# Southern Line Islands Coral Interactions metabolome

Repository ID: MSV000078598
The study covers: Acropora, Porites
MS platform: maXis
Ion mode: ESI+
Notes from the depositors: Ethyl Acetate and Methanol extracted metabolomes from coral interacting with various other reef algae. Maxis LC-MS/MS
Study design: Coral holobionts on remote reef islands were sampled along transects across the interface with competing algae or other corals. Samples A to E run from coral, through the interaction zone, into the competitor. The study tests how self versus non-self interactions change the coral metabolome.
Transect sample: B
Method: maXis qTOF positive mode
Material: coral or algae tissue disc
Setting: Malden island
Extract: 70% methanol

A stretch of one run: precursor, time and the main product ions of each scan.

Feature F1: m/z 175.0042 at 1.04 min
tall [>33%]: [138.9769 120.9731 151.9476]
medium [8-33%]: [122.9723 175.0070 129.0641 118.9478 148.9763 100.9691 154.9780 158.0008 74.9319 158.9970 107.0091 120.9446 156.9866]

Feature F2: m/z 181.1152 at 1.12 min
tall [>33%]: [116.9548 109.0967 97.9834 100.9531 142.9765 150.9873 121.1154 122.1142 136.9974 100.9791 101.9656]
medium [8-33%]: [139.0130 114.9742]

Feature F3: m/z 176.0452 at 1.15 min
tall [>33%]: [156.9905 120.9720 137.0091 106.9802 116.9972 140.9758 138.9727 143.0122 158.9960 122.9700 138.9919 96.0992 119.0846 73.0265]
medium [8-33%]: [92.9181 144.9491 88.9326 106.0435 130.0837 131.0230]

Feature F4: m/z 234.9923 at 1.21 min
tall [>33%]: [216.9807 198.9718 148.0497 215.0061 136.9508 154.9582 170.0437 216.0084 146.9787 149.1245 186.9684 182.1579 164.9970 179.9803 198.9549 193.1118 194.9868 136.1089]
medium [8-33%]: [200.9597 115.0404 190.9356 234.9931 144.1259 166.9870 169.0070 115.9795 150.9922]
short [<8%]: [141.0930]

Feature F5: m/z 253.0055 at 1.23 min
tall [>33%]: [198.9638 199.9649 216.9790 234.9967]
medium [8-33%]: [194.9862 235.9892 124.1349 200.9738 217.9817 120.1034 179.0762 233.0080 167.9466 218.9644 172.9762 201.9605 206.9747 168.9553 203.9789 206.1565 155.1044 204.1153 179.9563 209.9606 123.0574 210.0933]
short [<8%]: [221.9581 237.0727]

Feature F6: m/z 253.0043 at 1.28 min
tall [>33%]: [198.9612 234.9909 253.0039 216.9745 190.8833]
medium [8-33%]: [192.9708 180.9644 173.0259 199.9649 213.9596 167.9478 218.9755 145.9574 201.9570 165.9278 183.9406 235.9937 140.0781 115.9881 168.9734 207.0234 115.1258 100.9311 214.9507 101.9696 204.9836 187.0037 139.0576 208.9725 120.9731 160.9189 222.9140 236.9985 201.1770 237.7320 137.0650]

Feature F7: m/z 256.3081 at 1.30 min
tall [>33%]: [218.9757 200.9605 216.9807 183.9405 138.9872 203.9817 191.9794 235.9859 198.9501 234.9902]
medium [8-33%]: [121.1198 236.9990 217.9200 198.2264 186.9656]

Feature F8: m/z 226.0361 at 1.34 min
tall [>33%]: [157.0016 116.9895 143.9707 170.0514 217.1361 115.9902 142.0071 150.9922 184.9955 187.0037 105.9759 120.9737 137.9870 156.0042 160.9290 105.0742 116.9461 118.9891 123.0994 175.0177 192.9901 194.9445]
medium [8-33%]: [126.9967 179.0949 136.9974 156.1100 118.9609 84.9261 122.9912 132.9668 138.9896 148.9750 156.9816 166.9870 110.9947 114.0902]

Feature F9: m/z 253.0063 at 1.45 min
tall [>33%]: [216.9790 198.9654 234.9957 253.0079 183.9460]
medium [8-33%]: [247.9675 170.1086 195.0279 174.9846 180.9472 199.9733 177.9407 134.9678 144.1212 212.9157 196.9500 173.9855 239.2105 111.9551 236.0165 201.9570 115.9860 200.9625 213.0290 121.1220]
short [<8%]: [199.1888]

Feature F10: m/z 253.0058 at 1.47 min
tall [>33%]: [234.9941 216.9764 198.9785 149.1245 155.9509 180.9055 185.9353 231.9607 194.9417 148.9520 184.9949 213.9655 235.9859 240.9530 192.0318 171.0262 218.9643 128.0508 182.9728 112.0773 198.9501]
medium [8-33%]: [120.9709 121.1242 183.1613 232.9868 94.0825 195.9462 201.2025 236.9856 176.9729 234.8590 214.9857 214.9624 156.9991 217.9787]

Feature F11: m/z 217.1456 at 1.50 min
tall [>33%]: [156.9897 116.9504 144.1259 169.9736]
medium [8-33%]: [133.9497 138.9895 130.9273 115.0255 118.9956 186.9548 123.9865 134.9595 190.9604 159.0031 106.9802 171.0054]

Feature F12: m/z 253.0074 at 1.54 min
tall [>33%]: [198.9637 234.9924 236.9930 160.1019 218.9732 191.9767 217.9789 150.1593 200.9612 188.0613 156.9941 150.9849 158.9981 175.0110 187.0963 199.9536 167.9426 177.9434 183.9433 197.9127]
medium [8-33%]: [98.0071 201.9825 178.9538 166.9818 124.9792 158.9555 182.9512 141.0504 213.1307 216.9791 120.9731 149.1561 150.9017 151.8053 186.9629 52.9351]

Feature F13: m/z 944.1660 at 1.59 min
tall [>33%]: [944.1604 129.0868]
medium [8-33%]: [375.3895 776.8865 687.3118 784.7009 864.9308 296.2137 848.0438 727.7361 125.9580 788.9218]
short [<8%]: [932.7938]

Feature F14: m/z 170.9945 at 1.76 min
tall [>33%]: [134.9660 124.9903 133.9993 116.9500]
medium [8-33%]: [152.9749 94.9126 141.0410]
short [<8%]: [129.0461]

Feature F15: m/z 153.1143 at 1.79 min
tall [>33%]: [116.9525]
medium [8-33%]: [128.9828 109.0967 99.0760 135.9603 97.0126 134.9642]

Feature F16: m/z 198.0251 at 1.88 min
tall [>33%]: [138.9741 156.9922]
medium [8-33%]: [166.9844 116.9516 132.0000 134.9683 97.0773 160.0011 175.9998 176.9914 100.9711 122.9702 193.9314 142.1043 157.9858 140.9839 195.0307 139.9742 184.9895 152.9799 175.0021 116.9935 120.9578 121.9757 158.9931 177.0126]

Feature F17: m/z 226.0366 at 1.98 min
tall [>33%]: [120.9738 157.0016 98.9770 138.9893 166.9818 126.9885 104.9885 175.0144 185.0041 115.9838 144.8916 136.9695 164.9944 206.9547]
medium [8-33%]: [114.9764 118.9869 117.9989 156.9667 161.9887 116.9978 128.9873 132.9737 194.0363 123.1281 145.9862 104.1215 152.9749]

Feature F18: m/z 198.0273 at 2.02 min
tall [>33%]: [138.9745 175.0062 156.9890 116.9967]
medium [8-33%]: [177.0015 151.9574 120.9731 158.9304 173.9278 115.9860 152.9749 176.0051 133.9486 118.9804 138.9989 134.9642]
short [<8%]: [137.1815 157.0440 131.9725]

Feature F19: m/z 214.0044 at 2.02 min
tall [>33%]: [150.9922 120.9687 94.9514 132.9874 193.1229 138.9755 157.0240 104.9788 154.9631 116.9504 156.9816 114.9721 134.9665 122.9735 150.9433 159.0182]
medium [8-33%]: [156.9978 179.9964 114.0031 185.0031 175.0189 120.9841]

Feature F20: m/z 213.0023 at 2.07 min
tall [>33%]: [104.9753 106.9844 120.9718 175.0140 138.9895 192.9127 159.0157 116.9504 155.1614 150.9897 174.9767 121.9911 144.0113]
medium [8-33%]: [211.1275]

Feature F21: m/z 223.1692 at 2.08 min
tall [>33%]: [157.0041 114.9764 175.0110 126.9946 170.9981 96.9537 138.9901 134.9629]
medium [8-33%]: [148.9772 166.9870 116.9504 214.9886 130.9774 148.9946 193.9730 193.0371 137.1093 148.9849 116.9892 127.0572]
short [<8%]: [101.9636 198.9725]

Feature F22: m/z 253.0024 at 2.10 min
tall [>33%]: [198.9653 234.9900 156.9517 114.9678]
medium [8-33%]: [235.9951 116.9548 175.1822 149.9262 164.9561 200.9614 158.9479 191.1419 159.0333 218.9673 120.9753 165.9328 157.0041 236.9838 199.9705 216.9693 174.9978 203.9618 146.9812 183.0643 199.9508 182.9647 235.1214 184.9408]
short [<8%]: [110.0927 236.0624 200.8976]

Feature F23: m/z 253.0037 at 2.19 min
tall [>33%]: [198.9645 234.9945 216.9784 236.9899]
medium [8-33%]: [120.9797 164.9561 113.0233 158.1384 165.9366 144.1212 155.9434 158.9545 217.9787 121.9867 178.9571 208.9610 123.1369 206.9604 120.9578 161.9609 113.0022 157.0091 221.1256 106.0907 185.9546 209.9578 138.9590 199.9548 203.9760 100.0014 176.9332 217.2036 218.9732 217.1479 216.7961 116.9548]

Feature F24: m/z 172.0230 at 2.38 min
tall [>33%]: [138.9758 156.9899 120.9731 134.9688]
medium [8-33%]: [116.9515 136.9695 134.9989]

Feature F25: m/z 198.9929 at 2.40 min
tall [>33%]: [138.9783 156.9901 175.0073 120.9743 139.9957 158.9856 143.1098 176.0024 148.9860 116.9483]
medium [8-33%]: [96.9577 137.9964 177.0073 178.9617 157.9881 159.0032 111.0723 112.9535 140.9866 94.8738 131.1119]

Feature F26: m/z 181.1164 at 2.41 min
tall [>33%]: [134.9665 103.0700 95.1047 114.9721 125.9111 134.0016 101.9676 165.0021]
medium [8-33%]: [98.9750 152.9749 120.9994]

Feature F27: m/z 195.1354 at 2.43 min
tall [>33%]: [156.9921 175.0018 138.9837 134.1169 155.0127 140.9830 141.0031 172.9526 120.9719 153.9860 159.0032 166.9844]
medium [8-33%]: [103.0741 137.1023 130.1587 137.1815]

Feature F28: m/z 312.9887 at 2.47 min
tall [>33%]: [276.9576 312.9890 294.9737 291.1891 168.1439 261.0942 204.9694 230.9738 254.9762 295.9534 285.2216 296.9712 260.9720 161.1614 236.1297 270.9370 295.9808 265.1884 268.9715 283.9390 165.9213 252.9460 254.9365 236.9654 295.1013]
medium [8-33%]: [154.9805 238.1220 246.9781 265.2175 278.9602 258.1053 260.0500 261.9601 247.9738 259.9473 256.3017]

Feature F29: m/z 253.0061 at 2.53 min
tall [>33%]: [198.9671 216.9681 234.9964 117.0064 217.9650 138.9870 216.9221 218.9643 183.9433 186.9602]
medium [8-33%]: [203.9732 137.9473 208.0241 198.9922 201.9655 235.9921 111.1059 166.9587 250.1318 164.9561]

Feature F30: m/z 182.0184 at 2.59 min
tall [>33%]: [98.9770 143.0050 116.9905 157.0033 88.9776 115.9945 116.9677 131.9543 134.0030 175.0110 98.9156 121.1110 138.9896 97.9756 140.9763 130.9729]
medium [8-33%]: [124.9948 120.9638 101.9656 119.9878 146.9860 126.9888 100.9492]

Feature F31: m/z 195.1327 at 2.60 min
tall [>33%]: [156.9910 138.9727 153.0267 175.0081 107.0894 139.9792 175.9681 138.9888]
medium [8-33%]: [157.9883 120.9688 134.9619 176.2217 171.9254]

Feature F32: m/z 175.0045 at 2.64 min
tall [>33%]: [156.9847 138.9864 140.9842 116.9978 175.0070 48.0195]
medium [8-33%]: [167.9890 143.0098 115.9924 97.9716 122.9647 139.9745 107.0091 125.0215 155.0053 150.9849 158.9981 118.9891 157.9908 120.9753 88.9964]

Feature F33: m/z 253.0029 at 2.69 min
tall [>33%]: [198.9614 216.9733 235.9971 234.9897 234.9802 200.9654]
medium [8-33%]: [146.9957 199.0765 203.9760 217.9732 123.1060 128.0959 151.0314 221.1197 166.9973 192.8989 138.9896 199.9608 166.9356 180.9671 236.9916 176.9729 209.9805 185.0031 134.1169 200.9315 218.9754]

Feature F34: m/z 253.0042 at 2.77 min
tall [>33%]: [234.9910 216.9845 198.9599]
medium [8-33%]: [147.9819 236.9890 198.9844 109.1217 170.9794 203.9533 190.9769 213.8811 120.0990 160.9644 218.9850 214.9974 180.9483 93.0621 199.9649 157.0415 148.9739 201.9570 183.9514 221.1405 130.1019 235.9829 194.9807 200.9541 111.0660 178.9618]

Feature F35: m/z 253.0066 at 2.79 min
tall [>33%]: [198.9679 216.9792 234.9935 217.9611 123.1369 145.1098 142.1281 210.0587 155.0425 191.1282 199.9652 253.0077]
medium [8-33%]: [140.9913 200.9485 208.9582 226.9950 137.0021 147.9940 236.9815 158.9630 185.0816 234.9536 167.0693]

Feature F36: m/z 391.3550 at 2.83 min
tall [>33%]: [149.0510 255.9099 354.9321]
medium [8-33%]: [278.9170 202.8660 270.9763 336.9743 364.0194 306.3013 256.9012 279.2362 321.9886 250.9069 93.0467 305.9113 338.9686 258.9374 265.8955 347.9655 360.9687 377.8308]
short [<8%]: [339.2838]

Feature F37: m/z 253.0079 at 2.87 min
tall [>33%]: [198.9693 216.9716 184.9679 91.0777 47.0370 100.9872 164.9510 235.9908 236.9936 180.9470]
medium [8-33%]: [129.0732 126.9900 217.9729 191.1145 234.0057 157.0019 195.9463 167.9426 199.9613 234.9907 123.1038]
short [<8%]: [217.0511]

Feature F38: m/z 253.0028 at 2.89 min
tall [>33%]: [199.9614 198.9651 216.9763 123.1038 234.9848 236.9992 138.9908 149.1319 167.9426]
medium [8-33%]: [235.0207 117.9557 178.9378 235.9827 150.9874 200.9908 208.9692 154.9607 177.9381 180.9537 236.9777 183.9488 152.9922 174.9978 136.9229 217.2124]
short [<8%]: [241.1601 72.9908]

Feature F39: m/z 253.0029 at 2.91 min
tall [>33%]: [198.9639 234.9939 216.9772 134.9573 180.9510 185.9600 199.9649]
medium [8-33%]: [161.9685 164.9947 125.9580 177.0233 176.9941 185.9383 191.9464 219.0056 177.9354 185.0112 175.0136 212.9593 173.9619 236.0043 124.1063 163.9886 200.9592 236.9869 167.9607 199.0512 209.9549 197.8679 234.2372]
short [<8%]: [64.0060]

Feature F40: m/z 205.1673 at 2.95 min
tall [>33%]: [128.9850 138.9897 166.9896 146.0897 161.9482 121.0016 122.9956 158.9931 104.9790 120.9709 140.9843 162.9325 156.9995 160.9164 175.0133 195.9463 61.0021 114.9764]
medium [8-33%]: [148.9690]
